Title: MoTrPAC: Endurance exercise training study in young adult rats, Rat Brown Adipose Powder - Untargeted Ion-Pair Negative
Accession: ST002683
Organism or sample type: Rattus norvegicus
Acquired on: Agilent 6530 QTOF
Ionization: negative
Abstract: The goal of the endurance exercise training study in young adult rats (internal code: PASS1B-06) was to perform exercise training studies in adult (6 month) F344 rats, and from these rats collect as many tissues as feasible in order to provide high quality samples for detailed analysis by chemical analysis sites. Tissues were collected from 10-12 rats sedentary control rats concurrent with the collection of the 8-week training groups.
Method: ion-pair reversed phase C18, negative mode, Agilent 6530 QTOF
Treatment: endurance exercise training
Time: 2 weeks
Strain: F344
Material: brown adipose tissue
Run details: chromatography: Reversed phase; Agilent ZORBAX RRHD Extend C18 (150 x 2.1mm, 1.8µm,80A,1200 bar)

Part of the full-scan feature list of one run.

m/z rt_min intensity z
239.078 1.23 1.1e4 -
381.111 1.24 1.7e5 1
410.128 1.24 9.4e4 1
660.157 1.24 4.1e4 1
792.245 1.24 3.2e4 -
917.260 1.24 2.3e4 1
402.165 1.24 2.0e4 -
1042.274 1.24 1.7e4 1
1167.289 1.24 1.3e4 -
535.142 1.24 1.1e4 -
631.139 1.26 8.6e4 -
756.153 1.26 7.8e4 -
881.167 1.26 6.5e4 -
1131.197 1.26 5.6e4 1
1006.182 1.26 5.5e4 -
506.124 1.26 3.5e4 -
785.172 1.26 2.4e4 -
1008.181 1.26 2.2e4 -
910.187 1.26 2.2e4 -
964.136 1.26 1.9e4 -
839.123 1.26 1.9e4 -
589.093 1.26 1.8e4 1
1035.201 1.26 1.8e4 -
883.165 1.26 1.8e4 -
633.137 1.26 1.7e4 -
758.151 1.26 1.6e4 -
714.107 1.26 1.2e4 -
249.023 1.28 2.4e5 1
499.052 1.28 1.9e5 1
874.096 1.28 1.3e5 1
749.081 1.28 1.3e5 1
624.066 1.28 1.0e5 1
999.111 1.28 8.0e4 -
79.958 1.28 3.9e4 -
374.037 1.28 1.9e4 1
124.008 1.29 4.3e5 1
630.121 1.29 1.1e5 -
880.150 1.29 7.1e4 -
755.136 1.29 6.9e4 -
886.205 1.29 4.9e4 -
887.219 1.29 3.2e4 -
762.206 1.29 2.5e4 -
1012.234 1.29 2.1e4 -
364.093 1.29 1.1e4 1
1018.289 1.29 1.1e4 -
505.107 1.31 9.9e4 -
636.176 1.31 8.5e4 -
511.161 1.31 5.4e4 1
892.259 1.31 3.4e4 1
637.191 1.31 3.4e4 -
761.191 1.31 2.8e4 -
380.092 1.31 2.8e4 -
643.249 1.31 1.5e4 -
898.314 1.31 1.5e4 -
768.262 1.31 1.4e4 -
779.355 1.33 8.1e4 1
367.106 1.33 7.0e4 1
88.041 1.33 6.6e4 1
130.063 1.33 5.6e4 -
648.285 1.33 2.0e4 -
387.165 1.33 1.9e4 1
427.127 1.33 1.7e4 -
773.300 1.33 1.6e4 -
310.126 1.33 1.4e4 -
517.215 1.33 1.2e4 -
452.137 1.34 2.1e4 -
851.401 1.34 2.0e4 1
397.116 1.34 1.7e4 -
589.261 1.34 1.4e4 -
125.019 1.38 1.6e4 -
228.082 1.38 1.5e4 -
353.097 1.38 1.1e4 -
255.110 1.39 1.6e4 -
173.094 1.39 1.1e4 -
140.012 1.41 3.3e4 -
242.080 1.41 1.7e4 -
116.072 1.43 3.1e4 1
78.960 1.43 1.2e4 -
279.074 1.43 1.1e4 1
111.020 1.73 1.5e4 -
148.044 1.78 1.5e4 -
306.033 1.79 1.5e4 1
388.036 1.81 1.3e4 1
226.083 1.83 1.2e4 -
230.047 1.83 1.2e4 -
474.968 2.01 1.1e4 -
299.006 2.03 1.8e4 -
374.993 2.03 1.2e4 -
381.009 2.04 1.9e4 1
463.012 2.04 1.6e4 -
217.003 2.06 4.0e4 1
234.976 2.06 1.8e4 1
141.017 2.06 1.7e4 -
556.971 2.06 1.2e4 -
398.982 2.07 1.2e4 -
180.067 2.19 3.3e4 1
333.143 2.21 1.7e4 1
283.164 2.22 1.5e4 1
151.026 2.24 1.9e4 -
370.080 2.36 1.5e4 1
523.156 2.36 1.1e4 1
294.096 2.36 1.1e4 -
212.091 2.37 2.0e4 1
283.164 2.39 4.5e4 1
130.088 2.39 3.0e4 1
289.184 2.39 2.5e4 -
374.157 2.39 2.4e4 1
436.243 2.39 2.3e4 1
441.153 2.39 1.8e4 1
430.224 2.39 1.7e4 1
518.246 2.39 1.7e4 1
512.227 2.39 1.6e4 1
447.173 2.39 1.5e4 -
589.320 2.39 1.3e4 1
377.123 2.39 1.1e4 1
116.929 2.41 8.4e4 -
365.169 2.41 2.2e4 1
288.077 2.41 2.2e4 1
359.150 2.41 2.1e4 1
442.262 2.41 1.3e4 -
243.062 2.44 2.9e4 -
130.944 2.44 1.5e4 -
452.083 2.46 1.2e4 -
381.009 2.57 1.4e4 -
299.006 2.59 1.5e4 1
398.982 2.59 1.2e4 1
217.003 2.62 3.0e4 -
216.854 2.62 1.2e4 -
315.081 3.74 3.1e4 1
331.046 3.74 1.5e4 1
245.971 3.74 1.3e4 1
183.971 3.74 1.1e4 1
146.046 3.77 2.5e4 -
116.929 3.85 2.9e4 -
217.003 3.95 1.9e4 -
980.016 4.10 2.3e5 1
1051.945 4.10 1.7e4 -
1079.941 4.10 1.1e4 -
1037.930 4.12 6.9e4 1
167.021 4.39 1.7e4 1
183.016 4.40 1.4e4 -
234.976 4.55 1.4e4 -
217.003 4.57 1.9e4 -
164.072 4.70 1.3e4 1
547.121 4.97 4.5e4 1
487.100 4.97 4.0e4 1
605.036 4.97 1.4e4 1
428.027 4.97 1.2e4 1
425.081 5.17 3.0e4 1
445.053 5.32 7.7e4 1
467.035 5.32 1.1e4 1
333.059 5.38 3.7e4 1
547.084 5.55 2.9e4 -
372.964 5.55 2.0e4 -
569.066 5.55 1.2e4 -
355.041 5.55 1.1e4 -
273.038 5.57 7.9e4 1
158.939 5.62 2.0e4 1
291.989 5.63 1.6e4 -
435.960 5.70 1.7e4 1
347.026 5.70 1.4e4 1
134.047 5.72 4.9e4 -
173.009 5.72 4.2e4 1
440.106 5.72 3.8e4 1
326.111 5.72 3.2e4 1
266.090 5.72 1.9e4 1
511.028 5.72 1.8e4 1
142.999 5.72 1.8e4 -
439.043 5.72 1.5e4 1
130.945 5.87 1.2e4 -
59.015 5.88 2.4e4 -
310.203 5.88 2.3e4 1
245.044 5.92 6.2e4 1
344.969 5.92 1.3e4 1
465.970 5.93 1.3e4 -
191.021 5.95 3.2e4 1
298.025 5.95 2.6e4 1
443.813 5.95 1.7e4 1
209.031 5.95 1.3e4 -
147.031 5.95 1.3e4 -
582.069 5.95 1.2e4 -
129.020 5.95 1.1e4 1
639.767 5.97 3.2e4 -
541.790 5.97 2.2e4 -
194.948 5.98 7.5e4 -
176.937 5.98 3.7e4 -
624.801 5.98 1.4e4 -
96.971 6.00 6.9e4 -
292.925 6.00 4.0e4 -
78.961 6.00 2.4e4 -
314.907 6.00 2.1e4 -
390.901 6.00 2.0e4 -
412.883 6.00 1.8e4 -
526.825 6.00 1.7e4 -
216.930 6.00 1.3e4 -
532.841 6.02 1.5e4 -
744.760 6.02 1.3e4 -
630.818 6.02 1.1e4 -
134.895 6.07 1.5e5 -
135.895 6.07 1.6e4 -
